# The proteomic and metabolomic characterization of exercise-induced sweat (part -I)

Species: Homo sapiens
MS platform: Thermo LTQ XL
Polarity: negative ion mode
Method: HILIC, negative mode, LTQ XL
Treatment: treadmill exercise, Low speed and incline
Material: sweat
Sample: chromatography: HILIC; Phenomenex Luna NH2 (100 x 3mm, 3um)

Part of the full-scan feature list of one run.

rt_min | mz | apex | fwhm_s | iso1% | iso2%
6.32 | 174.089 | 2.8e6 | 3 | 6 | -
6.32 | 131.083 | 2.5e5 | 3 | - | -
6.32 | 349.185 | 1.8e5 | 2 | - | -
6.33 | 220.094 | 1.5e5 | 2 | - | -
6.39 | 121.030 | 2.9e4 | 3 | - | -
6.39 | 175.073 | 5.1e4 | 4 | - | -
6.40 | 186.796 | 2.6e4 | 2 | - | -
6.42 | 186.788 | 2.2e4 | 1 | - | -
6.43 | 100.961 | 2.6e4 | 2 | - | -
6.44 | 121.030 | 2.2e4 | 3 | - | -
6.46 | 151.057 | 1.1e5 | 2 | - | -
6.46 | 191.020 | 3.4e4 | 2 | - | -
6.47 | 152.060 | 2.1e6 | 2 | - | -
6.47 | 146.046 | 2.0e6 | 2 | 5 | -
6.47 | 128.036 | 2.1e5 | 2 | - | -
6.47 | 134.050 | 1.3e5 | 2 | - | -
6.47 | 129.057 | 2.4e4 | 2 | - | -
6.50 | 191.068 | 2.6e4 | 2 | - | -
6.53 | 309.133 | 3.8e4 | 3 | - | -
6.54 | 154.063 | 1.5e6 | 5 | 7 | -
6.55 | 163.074 | 6.9e5 | 4 | - | -
6.57 | 108.043 | 3.1e4 | 3 | - | -
6.57 | 318.142 | 2.8e4 | 2 | - | -
6.57 | 162.070 | 2.5e4 | 1 | - | -
6.58 | 129.056 | 3.2e4 | 6 | - | -
6.58 | 123.062 | 2.4e4 | 1 | - | -
6.61 | 132.031 | 1.6e6 | 3 | 5 | -
6.61 | 137.041 | 1.4e6 | 3 | - | -
6.61 | 136.039 | 4.9e4 | 2 | - | -
6.62 | 115.004 | 2.9e4 | 3 | - | -
6.63 | 186.822 | 2.2e4 | 1 | - | -
6.64 | 123.061 | 3.8e4 | 2 | - | -
6.66 | 161.057 | 9.5e4 | 2 | - | -
6.66 | 131.047 | 5.3e4 | 3 | - | -
6.70 | 247.094 | 4.2e4 | 1 | - | -
6.71 | 129.056 | 3.4e4 | 7 | - | -
6.74 | 194.928 | 5.9e5 | 2 | - | -
6.74 | 196.924 | 4.9e4 | 2 | - | -
6.75 | 123.062 | 3.7e4 | 4 | - | -
6.76 | 152.060 | 2.6e4 | 3 | - | -
6.81 | 123.062 | 4.5e4 | 2 | - | -
6.81 | 108.043 | 3.0e4 | 3 | - | -
6.82 | 261.122 | 2.5e4 | 2 | - | -
6.83 | 203.068 | 5.3e4 | 2 | - | -
6.85 | 121.030 | 2.3e4 | 2 | - | -
6.86 | 233.078 | 3.4e4 | 2 | - | -
6.88 | 166.016 | 2.5e4 | 1 | - | -
6.88 | 123.062 | 2.9e4 | 3 | - | -
6.89 | 135.030 | 5.4e4 | 23 | - | -
6.90 | 108.043 | 2.7e4 | 1 | - | -
6.91 | 121.030 | 2.6e4 | 4 | - | -
6.93 | 129.056 | 2.8e4 | 3 | - | -
6.94 | 186.802 | 3.2e4 | 2 | - | -
6.96 | 163.074 | 2.6e4 | 2 | - | -
6.97 | 186.806 | 3.2e4 | 2 | - | -
6.98 | 129.056 | 3.0e4 | 4 | - | -
7.01 | 121.030 | 2.7e4 | 3 | - | -
7.02 | 163.074 | 2.0e4 | 2 | - | -
7.03 | 128.036 | 3.7e4 | 2 | - | -
7.04 | 123.062 | 2.1e4 | 3 | - | -
7.06 | 129.056 | 2.9e4 | 3 | - | -
7.13 | 121.030 | 3.0e4 | 3 | - | -
7.18 | 123.062 | 2.8e4 | 2 | - | -
7.21 | 173.105 | 6.9e5 | 3 | 6 | -
7.21 | 219.110 | 2.7e5 | 3 | - | -
7.22 | 229.119 | 3.5e5 | 3 | - | -
7.22 | 183.113 | 8.8e5 | 3 | - | -
7.22 | 128.036 | 2.6e4 | 3 | - | -
7.23 | 247.031 | 3.5e5 | 3 | - | -
7.23 | 249.026 | 3.0e4 | 1 | - | -
7.26 | 135.030 | 4.1e4 | 3 | - | -
7.29 | 225.100 | 5.6e4 | 2 | - | -
7.29 | 128.036 | 2.3e4 | 3 | - | -
7.30 | 154.063 | 2.1e4 | 1 | - | -
7.32 | 135.030 | 4.2e4 | 51 | - | -
7.32 | 108.043 | 2.7e4 | 1 | - | -
7.32 | 186.801 | 2.2e4 | 2 | - | -
7.36 | 241.095 | 6.6e4 | 4 | - | -
7.37 | 154.063 | 4.2e4 | 9 | - | -
7.39 | 129.056 | 2.9e4 | 8 | - | -
7.40 | 186.810 | 3.1e4 | 3 | - | -
7.44 | 283.105 | 1.4e5 | 2 | - | -
7.48 | 129.056 | 2.9e4 | 4 | - | -
7.52 | 121.030 | 3.1e4 | 6 | - | -
7.53 | 128.035 | 2.8e4 | 2 | - | -
7.54 | 211.084 | 8.1e4 | 4 | - | -
7.55 | 186.813 | 3.2e4 | 2 | - | -
7.62 | 186.805 | 3.0e4 | 2 | - | -
7.64 | 121.030 | 3.2e4 | 7 | - | -
7.65 | 129.056 | 2.6e4 | 4 | - | -
7.69 | 186.804 | 2.7e4 | 2 | - | -
7.73 | 128.036 | 2.8e4 | 1 | - | -
7.73 | 118.051 | 3.1e4 | 2 | - | -
7.78 | 186.809 | 2.8e4 | 2 | - | -
7.81 | 118.051 | 3.4e4 | 4 | - | -
7.81 | 137.010 | 3.3e4 | 4 | - | -
7.81 | 166.016 | 2.0e4 | 2 | - | -
7.83 | 121.030 | 3.4e4 | 5 | - | -
7.83 | 128.036 | 2.7e4 | 3 | - | -
7.87 | 186.805 | 2.6e4 | 1 | - | -
7.88 | 128.036 | 2.9e4 | 4 | - | -
7.90 | 118.051 | 3.4e4 | 3 | - | -
7.99 | 100.961 | 3.3e4 | 2 | - | -
8.01 | 118.051 | 3.1e4 | 9 | - | -
8.05 | 121.030 | 2.7e4 | 6 | - | -
8.06 | 123.062 | 2.6e4 | 2 | - | -
8.08 | 129.056 | 2.8e4 | 7 | - | -
8.10 | 186.815 | 2.7e4 | 2 | - | -
8.11 | 114.989 | 5.6e4 | 8 | - | -
8.11 | 186.819 | 2.3e4 | 2 | - | -
8.11 | 158.979 | 4.2e5 | 9 | - | -
8.12 | 160.977 | 6.4e4 | 7 | - | -
8.13 | 159.980 | 6.0e4 | 4 | - | -
8.13 | 121.030 | 2.7e4 | 2 | - | -
8.18 | 186.809 | 2.4e4 | 2 | - | -
8.28 | 121.030 | 2.8e4 | 8 | - | -
8.31 | 135.031 | 3.8e4 | 13 | - | -
8.39 | 121.030 | 2.4e4 | 3 | - | -
8.42 | 121.030 | 3.2e4 | 8 | - | -
8.51 | 118.051 | 3.3e4 | 1 | - | -
8.51 | 186.792 | 2.6e4 | 3 | - | -
8.52 | 158.979 | 2.8e4 | 4 | - | -
8.58 | 118.051 | 2.2e4 | 9 | - | -
8.59 | 129.056 | 2.4e4 | 4 | - | -
8.62 | 121.030 | 3.6e4 | 22 | - | -
8.72 | 158.978 | 2.1e4 | 2 | - | -
8.79 | 129.056 | 2.8e4 | 8 | - | -
8.79 | 186.791 | 2.1e4 | 4 | - | -
8.83 | 158.979 | 2.7e4 | 3 | - | -
8.83 | 109.041 | 2.1e4 | 2 | - | -
8.85 | 128.036 | 2.6e4 | 3 | - | -
8.86 | 129.056 | 2.5e4 | 3 | - | -
8.86 | 166.015 | 1.9e4 | 2 | - | -
8.88 | 109.041 | 2.1e4 | 2 | - | -
8.88 | 158.978 | 1.8e4 | 2 | - | -
8.93 | 129.056 | 2.7e4 | 2 | - | -
8.97 | 121.030 | 2.7e4 | 6 | - | -
8.99 | 107.045 | 2.7e4 | 2 | - | -
8.99 | 129.056 | 3.1e4 | 2 | - | -
8.99 | 109.041 | 2.0e4 | 3 | - | -
9.00 | 136.053 | 2.6e4 | 3 | - | -
9.03 | 186.825 | 2.6e4 | 1 | - | -
9.09 | 186.794 | 2.8e4 | 2 | - | -
9.12 | 118.051 | 2.3e4 | 2 | - | -
9.18 | 129.056 | 2.7e4 | 11 | - | -
9.21 | 128.054 | 1.7e4 | 2 | - | -
9.22 | 109.041 | 2.6e4 | 15 | - | -
9.24 | 121.030 | 3.2e4 | 16 | - | -
9.35 | 186.804 | 2.7e4 | 2 | - | -
9.37 | 128.036 | 1.7e4 | 3 | - | -
9.41 | 109.041 | 2.5e4 | 3 | - | -
9.41 | 129.056 | 2.3e4 | 2 | - | -
9.42 | 186.805 | 2.6e4 | 2 | - | -
9.42 | 107.026 | 2.0e4 | 3 | - | -
9.45 | 136.052 | 2.5e4 | 4 | - | -
9.46 | 109.041 | 3.5e4 | 2 | - | -
9.51 | 129.056 | 2.4e4 | 3 | - | -
9.52 | 100.961 | 2.4e4 | 1 | - | -
9.60 | 121.030 | 3.0e4 | 14 | - | -
9.67 | 137.010 | 2.6e4 | 1 | - | -
9.70 | 129.056 | 2.5e4 | 6 | - | -
9.70 | 107.025 | 2.2e4 | 4 | - | -
9.70 | 145.052 | 1.7e4 | 2 | - | -
9.70 | 136.052 | 2.3e4 | 9 | - | -
9.72 | 107.045 | 2.0e4 | 1 | - | -
9.78 | 135.030 | 3.6e4 | 6 | - | -
9.79 | 121.030 | 3.0e4 | 4 | - | -
9.80 | 136.052 | 2.1e4 | 2 | - | -
9.83 | 107.045 | 2.3e4 | 3 | - | -
9.84 | 121.030 | 2.9e4 | 15 | - | -
9.88 | 129.056 | 3.2e4 | 1 | - | -
9.88 | 186.800 | 2.3e4 | 2 | - | -
9.89 | 145.052 | 1.7e4 | 2 | - | -
9.91 | 186.811 | 1.8e4 | 2 | - | -
9.91 | 135.030 | 3.6e4 | 23 | - | -
9.92 | 136.052 | 2.5e4 | 2 | - | -
9.93 | 109.041 | 2.8e4 | 11 | - | -
9.94 | 107.045 | 2.4e4 | 1 | - | -
10.01 | 136.053 | 2.9e4 | 1 | - | -
10.03 | 107.045 | 2.5e4 | 2 | - | -
10.03 | 129.056 | 1.9e4 | 5 | - | -
10.12 | 118.051 | 1.7e4 | 2 | - | -
10.12 | 136.052 | 2.4e4 | 4 | - | -
10.13 | 107.045 | 2.5e4 | 2 | - | -
10.14 | 121.030 | 3.1e4 | 16 | - | -
10.15 | 129.056 | 2.4e4 | 4 | - | -
10.24 | 118.052 | 1.7e4 | 2 | - | -
10.26 | 186.798 | 2.2e4 | 2 | - | -
10.30 | 174.957 | 2.6e4 | 2 | - | -
10.38 | 128.053 | 1.9e4 | 2 | - | -
10.39 | 107.045 | 2.8e4 | 6 | - | -
10.40 | 186.808 | 2.3e4 | 2 | - | -
10.41 | 174.957 | 2.7e4 | 7 | - | -
10.44 | 186.807 | 2.7e4 | 3 | - | -
10.45 | 135.030 | 2.9e4 | 16 | - | -
10.50 | 114.020 | 1.7e4 | 3 | - | -
10.53 | 122.037 | 2.1e4 | 2 | - | -
10.53 | 129.056 | 2.7e4 | 5 | - | -
10.53 | 111.020 | 1.6e4 | 1 | - | -
10.53 | 128.036 | 1.5e4 | 1 | - | -
10.56 | 145.052 | 2.6e4 | 6 | - | -
10.59 | 122.036 | 1.7e4 | 2 | - | -
10.59 | 120.058 | 2.0e4 | 3 | - | -
10.60 | 129.057 | 2.3e4 | 3 | - | -
10.61 | 114.020 | 2.0e4 | 3 | - | -
10.61 | 135.030 | 2.7e4 | 5 | - | -
10.68 | 304.915 | 9.6e4 | 6 | - | -
10.68 | 174.957 | 1.8e6 | 15 | - | -
10.69 | 178.950 | 3.9e4 | 9 | - | -
10.70 | 176.959 | 3.2e4 | 4 | - | -
10.71 | 175.960 | 7.0e4 | 11 | - | -
10.71 | 130.967 | 4.2e4 | 9 | - | -
10.71 | 146.962 | 7.9e4 | 11 | - | -
10.72 | 242.944 | 1.7e4 | 1 | - | -
10.74 | 120.057 | 2.1e4 | 2 | - | -
10.75 | 176.957 | 2.5e4 | 2 | - | -
10.77 | 121.030 | 2.4e4 | 1 | - | -
10.77 | 129.056 | 2.3e4 | 5 | - | -
10.77 | 135.030 | 2.6e4 | 6 | - | -
10.78 | 170.834 | 3.2e4 | 8 | - | -
10.78 | 136.052 | 4.3e4 | 9 | - | -
10.78 | 134.036 | 2.9e4 | 8 | - | -
10.79 | 114.020 | 2.5e4 | 6 | - | -
10.80 | 122.036 | 2.1e4 | 2 | - | -
10.80 | 176.961 | 1.5e4 | 1 | - | -
10.83 | 168.836 | 1.8e4 | 1 | - | -
10.84 | 111.020 | 1.4e4 | 2 | - | -
10.86 | 186.817 | 1.6e4 | 2 | - | -
10.87 | 130.967 | 2.7e4 | 8 | - | -
10.87 | 129.056 | 2.7e4 | 5 | - | -
10.88 | 106.041 | 6.2e5 | 88 | - | -
10.89 | 120.057 | 2.3e4 | 5 | - | -
10.89 | 111.021 | 1.7e4 | 1 | - | -
10.90 | 114.020 | 3.1e4 | 5 | - | -
10.94 | 145.052 | 2.1e4 | 1 | - | -
10.96 | 125.036 | 1.8e4 | 2 | - | -
10.98 | 186.811 | 2.2e4 | 2 | - | -
11.00 | 135.031 | 3.1e4 | 3 | - | -
11.00 | 186.825 | 2.3e4 | 2 | - | -
11.02 | 125.036 | 2.0e4 | 2 | - | -
11.02 | 186.798 | 2.2e4 | 2 | - | -
11.02 | 145.052 | 2.1e4 | 4 | - | -
11.05 | 122.037 | 2.8e4 | 4 | - | -
11.05 | 135.030 | 2.4e4 | 1 | - | -
11.07 | 175.960 | 2.5e4 | 2 | - | -
11.08 | 107.045 | 3.4e4 | 8 | - | -
11.09 | 135.031 | 2.4e4 | 3 | - | -
11.10 | 120.057 | 1.6e4 | 2 | - | -
11.11 | 186.820 | 2.7e4 | 3 | - | -
11.15 | 135.030 | 2.5e4 | 2 | - | -
11.17 | 107.026 | 4.1e4 | 8 | - | -
11.17 | 111.020 | 2.5e4 | 2 | - | -
11.17 | 129.056 | 1.9e4 | 1 | - | -
11.17 | 123.021 | 1.8e4 | 2 | - | -
11.18 | 125.036 | 2.7e4 | 2 | - | -
11.18 | 114.020 | 2.6e4 | 6 | - | -
11.19 | 110.037 | 1.6e4 | 3 | - | -
11.20 | 186.807 | 2.0e4 | 2 | - | -
11.22 | 111.020 | 1.4e4 | 2 | - | -
11.22 | 122.036 | 2.4e4 | 11 | - | -
11.22 | 135.030 | 1.7e4 | 2 | - | -
11.23 | 145.052 | 2.3e4 | 3 | - | -
11.24 | 121.030 | 3.4e4 | 28 | - | -
11.24 | 120.057 | 2.0e4 | 4 | - | -
11.25 | 135.030 | 1.7e4 | 2 | - | -
11.28 | 145.052 | 2.0e4 | 2 | - | -
11.29 | 135.030 | 2.3e4 | 4 | - | -
11.31 | 114.020 | 2.9e4 | 9 | - | -
11.33 | 129.056 | 2.1e4 | 6 | - | -
11.33 | 108.021 | 2.0e4 | 3 | - | -
11.33 | 120.058 | 1.8e4 | 5 | - | -
11.35 | 123.021 | 1.6e4 | 3 | - | -
11.37 | 111.020 | 1.9e4 | 1 | - | -
11.39 | 104.036 | 3.5e4 | 15 | - | -
11.42 | 114.020 | 2.7e4 | 8 | - | -
11.43 | 145.052 | 2.7e4 | 5 | - | -
11.43 | 107.036 | 1.6e4 | 4 | - | -
11.44 | 136.052 | 4.4e4 | 22 | - | -
11.45 | 129.056 | 2.6e4 | 7 | - | -
11.46 | 122.036 | 2.1e4 | 5 | - | -
11.48 | 107.045 | 3.7e4 | 11 | - | -
11.52 | 186.805 | 2.2e4 | 2 | - | -
11.56 | 122.037 | 2.6e4 | 4 | - | -
11.57 | 110.036 | 1.5e4 | 2 | - | -
11.58 | 111.020 | 2.1e4 | 3 | - | -
11.58 | 145.052 | 2.0e4 | 3 | - | -
11.58 | 109.041 | 5.0e4 | 22 | - | -
11.60 | 129.056 | 1.7e4 | 2 | - | -
11.62 | 186.804 | 2.0e4 | 3 | - | -
11.64 | 128.053 | 1.9e4 | 2 | - | -
11.64 | 129.056 | 1.7e4 | 1 | - | -
11.65 | 111.021 | 2.0e4 | 3 | - | -
11.65 | 114.020 | 2.3e4 | 4 | - | -
11.68 | 186.809 | 2.2e4 | 5 | - | -
11.69 | 145.052 | 2.5e4 | 5 | - | -
11.72 | 134.036 | 2.5e4 | 13 | - | -
11.74 | 129.056 | 1.9e4 | 7 | - | -
11.74 | 120.057 | 2.0e4 | 3 | - | -
11.74 | 122.036 | 2.0e4 | 2 | - | -
11.75 | 123.020 | 1.7e4 | 2 | - | -
11.77 | 135.031 | 3.0e4 | 11 | - | -
11.80 | 111.020 | 2.0e4 | 2 | - | -
11.82 | 128.053 | 1.8e4 | 2 | - | -
11.82 | 186.798 | 2.3e4 | 2 | - | -
11.82 | 114.020 | 1.9e4 | 3 | - | -
11.83 | 104.036 | 2.6e4 | 12 | - | -
11.84 | 128.960 | 3.8e4 | 7 | - | -
11.84 | 129.056 | 2.1e4 | 3 | - | -
11.87 | 107.045 | 2.1e4 | 1 | - | -
11.87 | 107.026 | 3.0e4 | 5 | - | -
11.91 | 104.036 | 3.3e4 | 8 | - | -
11.95 | 107.045 | 2.2e4 | 3 | - | -
11.97 | 129.056 | 2.2e4 | 2 | - | -
11.99 | 186.801 | 1.8e4 | 2 | - | -
12.02 | 186.808 | 2.1e4 | 1 | - | -
12.06 | 186.815 | 1.7e4 | 2 | - | -
12.08 | 107.025 | 2.1e4 | 1 | - | -
12.08 | 107.045 | 2.0e4 | 2 | - | -
12.11 | 128.053 | 2.3e4 | 3 | - | -
12.12 | 136.052 | 2.5e4 | 12 | - | -
12.12 | 186.804 | 2.3e4 | 2 | - | -
12.13 | 129.056 | 2.5e4 | 11 | - | -
12.13 | 104.036 | 2.6e4 | 6 | - | -
12.14 | 166.016 | 1.8e4 | 2 | - | -
12.18 | 100.961 | 3.1e4 | 11 | - | -
12.22 | 104.036 | 2.1e4 | 3 | - | -
12.27 | 104.036 | 2.8e4 | 2 | - | -
12.29 | 166.015 | 1.6e4 | 2 | - | -
12.29 | 135.030 | 3.6e4 | 11 | - | -
12.31 | 104.036 | 2.3e4 | 3 | - | -
12.32 | 186.803 | 2.0e4 | 3 | - | -
12.40 | 115.041 | 1.4e4 | 2 | - | -
12.41 | 104.036 | 1.9e4 | 5 | - | -
12.47 | 140.987 | 2.4e4 | 3 | - | -
12.53 | 121.030 | 3.6e4 | 41 | - | -
12.57 | 186.817 | 2.1e4 | 3 | - | -
12.62 | 115.040 | 1.3e4 | 2 | - | -
12.69 | 140.987 | 3.0e4 | 3 | - | -
12.71 | 186.803 | 2.8e4 | 4 | - | -
12.75 | 186.800 | 2.4e4 | 2 | - | -
12.77 | 129.056 | 3.2e4 | 13 | - | -
12.81 | 140.987 | 3.1e4 | 2 | - | -
12.84 | 104.036 | 2.1e4 | 2 | - | -
12.90 | 128.960 | 2.9e4 | 9 | - | -
12.91 | 140.987 | 3.1e4 | 4 | - | -
12.93 | 186.805 | 2.6e4 | 2 | - | -
13.01 | 135.030 | 3.2e4 | 27 | - | -
13.06 | 128.960 | 2.1e4 | 2 | - | -
13.15 | 104.036 | 2.8e4 | 1 | - | -
13.15 | 186.807 | 2.7e4 | 2 | - | -
13.16 | 135.031 | 3.3e4 | 13 | - | -
13.18 | 121.030 | 3.6e4 | 4 | - | -
13.33 | 186.812 | 3.0e4 | 2 | - | -
13.33 | 115.040 | 1.8e4 | 1 | - | -
13.34 | 129.056 | 3.7e4 | 25 | - | -
13.43 | 135.031 | 3.0e4 | 5 | - | -
13.44 | 121.030 | 3.6e4 | 11 | - | -
13.45 | 166.015 | 2.1e4 | 2 | - | -
13.46 | 104.036 | 2.0e4 | 2 | - | -
13.47 | 186.819 | 2.5e4 | 3 | - | -
13.50 | 121.030 | 3.1e4 | 4 | - | -
13.54 | 128.960 | 2.6e4 | 2 | - | -
13.60 | 135.030 | 4.2e4 | 16 | - | -
13.60 | 129.056 | 3.7e4 | 12 | - | -
13.61 | 121.030 | 2.8e4 | 9 | - | -
13.66 | 186.804 | 2.4e4 | 2 | - | -
13.66 | 140.987 | 2.3e4 | 2 | - | -
13.67 | 249.038 | 2.3e4 | 2 | - | -
13.79 | 186.817 | 2.4e4 | 2 | - | -
13.84 | 186.809 | 2.6e4 | 2 | - | -
13.89 | 257.069 | 2.7e4 | 4 | - | -
13.91 | 128.960 | 2.3e4 | 3 | - | -
13.91 | 140.987 | 2.8e4 | 3 | - | -
13.92 | 186.781 | 1.7e4 | 2 | - | -
13.95 | 135.030 | 3.6e4 | 9 | - | -
13.97 | 257.069 | 2.8e4 | 2 | - | -
14.00 | 121.030 | 2.9e4 | 6 | - | -
14.02 | 129.056 | 4.2e4 | 25 | - | -
14.04 | 135.030 | 3.1e4 | 2 | - | -
14.04 | 128.960 | 3.1e4 | 3 | - | -
14.11 | 121.030 | 2.7e4 | 6 | - | -
14.13 | 257.070 | 3.2e4 | 2 | - | -
14.16 | 257.071 | 2.5e4 | 1 | - | -
14.21 | 186.795 | 3.5e4 | 2 | - | -
14.22 | 257.070 | 3.7e4 | 4 | - | -
14.26 | 247.041 | 3.0e4 | 2 | - | -
14.27 | 121.030 | 2.7e4 | 2 | - | -
14.31 | 257.070 | 3.1e4 | 2 | - | -
14.31 | 186.816 | 2.4e4 | 3 | - | -
14.34 | 121.030 | 2.7e4 | 3 | - | -
14.35 | 128.961 | 2.5e4 | 1 | - | -
14.40 | 135.030 | 2.7e4 | 4 | - | -
14.41 | 257.070 | 4.1e4 | 7 | - | -
14.47 | 121.030 | 3.0e4 | 3 | - | -
14.48 | 166.015 | 2.6e4 | 2 | - | -
14.49 | 257.070 | 3.4e4 | 3 | - | -
14.51 | 135.030 | 3.3e4 | 8 | - | -
14.54 | 186.817 | 2.9e4 | 2 | - | -
14.56 | 257.070 | 3.8e4 | 12 | - | -
14.57 | 186.823 | 2.5e4 | 1 | - | -
